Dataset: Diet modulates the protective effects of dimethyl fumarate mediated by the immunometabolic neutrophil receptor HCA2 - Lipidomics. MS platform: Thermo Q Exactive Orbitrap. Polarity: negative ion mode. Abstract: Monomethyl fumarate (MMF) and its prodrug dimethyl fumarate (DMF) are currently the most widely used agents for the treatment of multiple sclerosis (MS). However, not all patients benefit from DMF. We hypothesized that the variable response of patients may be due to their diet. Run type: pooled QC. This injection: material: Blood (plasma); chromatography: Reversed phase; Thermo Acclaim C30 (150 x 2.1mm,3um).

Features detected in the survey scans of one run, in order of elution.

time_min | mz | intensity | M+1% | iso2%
8.29 | 472.8332 | 9.5e4 | - | -
8.29 | 1014.4619 | 9.2e4 | - | -
8.29 | 946.4753 | 7.2e4 | - | -
8.29 | 486.8492 | 7.1e4 | - | -
8.29 | 1083.4523 | 5.4e4 | - | -
8.29 | 860.5800 | 4.5e4 | 62 | -
8.29 | 878.4732 | 4.4e4 | - | -
8.29 | 598.8536 | 4.1e4 | - | -
8.29 | 608.8091 | 3.9e4 | - | -
8.29 | 769.5037 | 3.7e4 | - | -
8.29 | 459.3270 | 2.9e4 | - | -
8.33 | 1265.6718 | 3.8e5 | 84 | 68
8.33 | 738.5084 | 2.2e5 | 44 | -
8.33 | 784.5501 | 1.2e5 | - | -
8.33 | 1303.6475 | 7.4e4 | - | -
8.33 | 1301.6505 | 6.6e4 | - | -
8.33 | 1150.4346 | 6.3e4 | - | -
8.33 | 1218.4230 | 4.0e4 | - | -
8.33 | 806.4941 | 3.8e4 | - | -
8.35 | 1004.5081 | 2.8e5 | 58 | 21
8.35 | 728.5237 | 2.3e5 | 37 | -
8.35 | 1072.4952 | 2.2e5 | 57 | 25
8.35 | 856.5330 | 1.7e5 | - | -
8.35 | 1243.7624 | 1.7e5 | 88 | 41
8.35 | 1140.4827 | 1.5e5 | 51 | -
8.35 | 914.5184 | 1.4e5 | 49 | -
8.35 | 924.5198 | 1.2e5 | 67 | -
8.35 | 992.5084 | 1.1e5 | 41 | -
8.35 | 1208.4694 | 1.1e5 | 53 | -
8.35 | 1060.4955 | 7.8e4 | - | -
8.35 | 1171.7462 | 7.0e4 | 71 | -
8.35 | 1013.5549 | 6.9e4 | - | -
8.35 | 982.5059 | 6.6e4 | - | -
8.35 | 1018.5229 | 4.9e4 | - | -
8.35 | 794.5572 | 3.7e4 | - | -
8.35 | 1086.5103 | 3.4e4 | - | -
8.35 | 1081.5427 | 3.4e4 | - | -
8.35 | 602.9132 | 3.2e4 | - | -
8.39 | 849.6129 | 3.0e5 | - | -
8.39 | 394.8902 | 8.5e4 | - | -
